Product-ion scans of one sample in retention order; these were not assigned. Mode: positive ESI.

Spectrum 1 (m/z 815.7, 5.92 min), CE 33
m/z (Th)	Intensity
429.5	3
475.4	2
519.6	5
520.5	8
535.4	19
536.5	4
613.7	3
652.5	2
738.7	4
779.6	2
780.6	2
797.9	100

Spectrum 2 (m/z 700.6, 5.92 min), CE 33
m/z (Th)	Intensity
357.3	6
429.4	17
430.5	2
681.4	5
683.5	100

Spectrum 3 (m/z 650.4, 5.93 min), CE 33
m/z (Th)	Intensity
632.7	100

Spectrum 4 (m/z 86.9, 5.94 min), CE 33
m/z (Th)	Intensity
69.1	1
86.8	100

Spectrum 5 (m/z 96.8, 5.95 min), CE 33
m/z (Th)	Intensity
95.8	100
97.0	18

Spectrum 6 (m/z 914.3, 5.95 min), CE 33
m/z (Th)	Intensity
283.2	4
575.6	5
595.8	4
597.8	2
630.7	3
631.8	2
635.8	2
656.6	4
855.8	2
877.8	100
878.8	46
879.8	2
894.8	4
895.8	4

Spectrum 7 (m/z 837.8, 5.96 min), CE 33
m/z (Th)	Intensity
654.9	8
656.0	4
778.8	100
779.7	34

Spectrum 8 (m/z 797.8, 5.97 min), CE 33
m/z (Th)	Intensity
519.5	100
520.6	22

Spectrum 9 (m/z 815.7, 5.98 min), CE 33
m/z (Th)	Intensity
483.4	3
519.7	3
534.4	4
535.6	5
536.4	6
537.5	6
633.0	7
738.8	5
747.4	4
756.9	3
779.2	14
779.9	5
782.8	3
797.6	100

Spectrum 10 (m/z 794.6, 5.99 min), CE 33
m/z (Th)	Intensity
335.3	6
336.5	4
504.5	2
522.7	2
595.6	6
596.7	16
613.8	46
614.7	100
757.5	4
758.7	5

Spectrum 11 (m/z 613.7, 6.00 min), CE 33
m/z (Th)	Intensity
333.5	8
335.4	15
337.5	10
489.6	13
503.6	24
521.6	41
522.7	14
529.6	8
539.6	27
540.7	8
557.6	10
577.6	9
595.7	100
596.8	28

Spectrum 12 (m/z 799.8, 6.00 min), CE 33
m/z (Th)	Intensity
519.5	65
520.5	100
521.5	17

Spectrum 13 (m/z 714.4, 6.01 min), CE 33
m/z (Th)	Intensity
516.7	4
534.6	21
552.2	4
696.6	100

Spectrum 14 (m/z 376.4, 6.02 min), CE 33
m/z (Th)	Intensity
341.4	3
359.2	100

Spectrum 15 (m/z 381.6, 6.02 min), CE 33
m/z (Th)	Intensity
145.2	34
159.1	25
228.1	31
239.2	33
243.8	54
291.3	20
308.1	21
312.9	100
324.2	18
325.0	22
347.2	56
362.9	90
363.6	20
364.5	38

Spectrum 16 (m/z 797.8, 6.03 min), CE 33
m/z (Th)	Intensity
519.5	100
520.5	24

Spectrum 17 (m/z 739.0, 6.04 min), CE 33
m/z (Th)	Intensity
450.5	7
482.4	71
483.5	100
484.4	21
493.6	8
510.5	8
511.5	17
556.5	10
557.7	41
574.6	11
575.6	41
576.8	11
719.7	54
720.9	9

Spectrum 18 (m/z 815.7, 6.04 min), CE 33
m/z (Th)	Intensity
519.4	3
523.5	2
534.5	2
535.6	14
536.7	4
613.9	2
614.9	4
622.8	2
738.6	3
739.3	3
779.7	7
780.7	3
789.8	3
797.7	100

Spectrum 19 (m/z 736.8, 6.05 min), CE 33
m/z (Th)	Intensity
449.5	7
482.6	100
483.7	17
492.5	10
510.6	12
511.5	2
552.5	2
556.7	29
557.8	6
574.7	26
575.7	6
718.8	25
719.9	7

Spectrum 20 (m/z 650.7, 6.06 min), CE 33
m/z (Th)	Intensity
632.7	100

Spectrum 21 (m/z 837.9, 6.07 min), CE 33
m/z (Th)	Intensity
654.8	9
655.8	4
778.8	100
779.8	40

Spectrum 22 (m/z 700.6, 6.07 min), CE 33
m/z (Th)	Intensity
357.2	8
429.4	20
430.4	3
681.5	5
683.4	100

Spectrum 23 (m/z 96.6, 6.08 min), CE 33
m/z (Th)	Intensity
95.9	100
96.9	23

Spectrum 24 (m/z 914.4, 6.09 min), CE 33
m/z (Th)	Intensity
283.2	2
575.6	5
595.6	3
597.9	4
877.3	12
878.0	100
878.9	40
880.0	5
894.5	4
895.7	4

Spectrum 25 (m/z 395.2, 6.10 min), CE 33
m/z (Th)	Intensity
153.0	100
264.3	6
265.1	22

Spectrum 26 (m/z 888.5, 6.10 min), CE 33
m/z (Th)	Intensity
283.0	57
283.9	5
549.5	6
595.6	8
605.7	8
606.7	6
609.5	13
627.8	8
851.8	100
852.8	49
853.9	20
868.6	8
869.7	11
870.7	7

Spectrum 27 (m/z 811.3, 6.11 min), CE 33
m/z (Th)	Intensity
417.4	100

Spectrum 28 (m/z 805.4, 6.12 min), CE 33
m/z (Th)	Intensity
519.4	41
520.4	94
521.5	94
522.5	16
523.5	39
524.5	55
525.4	75
526.5	12
547.5	12
549.5	8
629.8	10
736.8	100
758.7	20
771.7	6

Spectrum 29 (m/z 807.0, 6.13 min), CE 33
m/z (Th)	Intensity
521.6	43
523.6	30
524.8	14
525.6	15
535.7	17
549.5	16
660.6	25
661.6	95
737.8	100
739.0	22
759.6	22
760.6	25
770.5	19
773.7	14

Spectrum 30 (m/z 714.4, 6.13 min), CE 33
m/z (Th)	Intensity
343.4	9
344.4	6
345.4	4
534.1	2
534.7	12
552.3	4
696.5	100

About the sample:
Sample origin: Nicotiana tabacum
Strain: White Burley
Material: leaf
Method: LC-MS positive ion mode, Thermo LTQ
Data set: M-CMV infected Nicotiana tabacum
Repository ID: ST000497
